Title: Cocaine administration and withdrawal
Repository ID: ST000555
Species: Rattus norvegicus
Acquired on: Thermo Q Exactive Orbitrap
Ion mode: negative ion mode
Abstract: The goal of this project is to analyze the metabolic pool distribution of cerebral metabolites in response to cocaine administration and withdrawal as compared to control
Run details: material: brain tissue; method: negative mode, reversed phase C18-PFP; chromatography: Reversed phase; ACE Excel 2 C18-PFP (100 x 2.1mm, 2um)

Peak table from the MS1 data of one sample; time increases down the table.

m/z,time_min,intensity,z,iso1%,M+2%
435.2,1.61,1.3e4,-,-,-
256.2,1.61,7.6e3,-,-,-
217.2,1.61,5.8e3,-,-,-
231.1,1.61,5.7e3,-,-,-
393.1,1.62,1.7e4,-,-,-
419.2,1.62,1.5e4,-,-,-
341.1,1.62,1.2e4,1,22,-
876.3,1.62,1.2e4,1,56,18
245.1,1.62,9.3e3,-,-,-
665.1,1.62,6.9e3,-,-,-
434.2,1.62,6.3e3,-,-,-
590.1,1.63,1.5e4,-,-,-
445.2,1.63,1.0e4,1,46,-
436.2,1.63,9.1e3,-,-,-
454.2,1.63,6.7e3,1,29,-
542.3,1.64,1.9e4,1,36,-
677.3,1.64,1.3e4,-,-,-
291.2,1.64,9.7e3,-,-,-
244.2,1.64,7.1e3,-,-,-
164.1,1.64,2.7e4,-,-,-
619.0,1.64,1.9e4,1,33,18
316.1,1.64,1.8e4,1,35,-
442.1,1.64,1.0e4,-,-,-
192.1,1.64,8.8e3,-,-,-
210.1,1.65,3.6e4,1,14,-
650.2,1.65,7.4e3,1,39,-
269.0,1.66,1.4e4,-,-,-
247.1,1.66,1.1e4,-,-,-
466.2,1.66,9.3e3,-,-,-
137.0,1.66,7.8e3,-,-,-
464.2,1.66,7.8e3,1,41,-
175.1,1.66,7.8e3,-,-,-
176.0,1.67,3.0e4,1,15,-
520.0,1.67,1.4e4,-,-,-
955.3,1.67,1.3e4,1,45,-
259.1,1.68,2.2e4,-,-,-
160.1,1.68,2.1e4,-,-,-
266.2,1.68,1.5e4,-,-,-
475.2,1.68,1.5e4,-,-,-
227.1,1.68,1.2e4,-,-,-
346.1,1.68,1.1e4,1,26,24
384.2,1.68,7.9e3,-,-,-
350.2,1.68,7.0e3,1,31,-
488.1,1.68,2.0e4,1,35,22
635.2,1.68,1.8e4,1,28,-
314.1,1.69,2.6e4,1,21,-
229.2,1.69,1.2e4,-,-,-
467.2,1.69,7.3e3,-,-,-
263.2,1.69,7.0e3,-,-,-
761.3,1.69,6.4e3,-,-,-
331.1,1.70,2.7e4,1,20,-
553.0,1.70,7.1e3,1,56,-
607.9,1.70,6.3e3,-,-,-
495.3,1.70,6.1e3,-,-,-
194.1,1.71,3.0e4,1,14,-
495.9,1.71,2.3e4,1,27,13
257.1,1.71,2.1e4,-,-,-
256.2,1.71,1.3e4,-,-,-
274.1,1.71,1.0e4,1,21,-
281.2,1.71,6.4e3,-,-,-
125.0,1.71,6.3e3,-,-,-
454.2,1.71,6.0e3,-,-,-
517.0,1.71,5.9e3,-,-,-
499.2,1.71,2.3e4,1,22,-
258.2,1.71,1.7e4,-,-,-
447.3,1.71,6.5e3,-,-,-
400.1,1.72,3.6e4,1,28,8
854.2,1.72,2.2e4,1,41,17
410.1,1.72,2.1e4,1,14,-
221.1,1.72,7.1e3,-,-,-
288.0,1.73,2.2e4,1,19,-
336.2,1.73,5.6e3,1,35,-
383.1,1.74,3.4e4,1,32,15
469.3,1.74,1.0e4,-,-,-
630.1,1.74,7.5e3,1,42,-
683.8,1.75,2.0e4,-,-,-
208.1,1.75,1.5e4,1,15,-
365.1,1.75,1.1e4,-,-,-
650.8,1.75,9.6e3,-,-,-
695.5,1.75,6.6e3,-,-,-
258.1,1.75,1.8e4,-,-,-
692.1,1.75,1.3e4,1,50,-
557.2,1.75,9.9e3,1,53,-
694.1,1.75,6.5e3,1,67,-
541.9,1.76,1.0e4,-,-,-
220.1,1.76,7.9e3,-,-,-
620.2,1.76,5.9e3,-,-,-
560.0,1.77,1.3e4,1,38,-
782.3,1.77,1.0e4,1,62,-
499.2,1.77,9.5e3,-,-,-
352.1,1.77,8.1e3,-,-,-
636.8,1.77,6.4e3,-,-,-
606.2,1.77,5.7e3,-,-,-
661.8,1.78,3.1e4,1,22,-
724.2,1.78,8.9e3,-,-,-
751.2,1.78,6.8e3,-,-,-
200.2,1.78,6.4e3,-,-,-
202.1,1.78,3.3e4,1,18,-
607.2,1.78,2.9e4,1,33,-
900.0,1.78,2.6e4,1,59,-
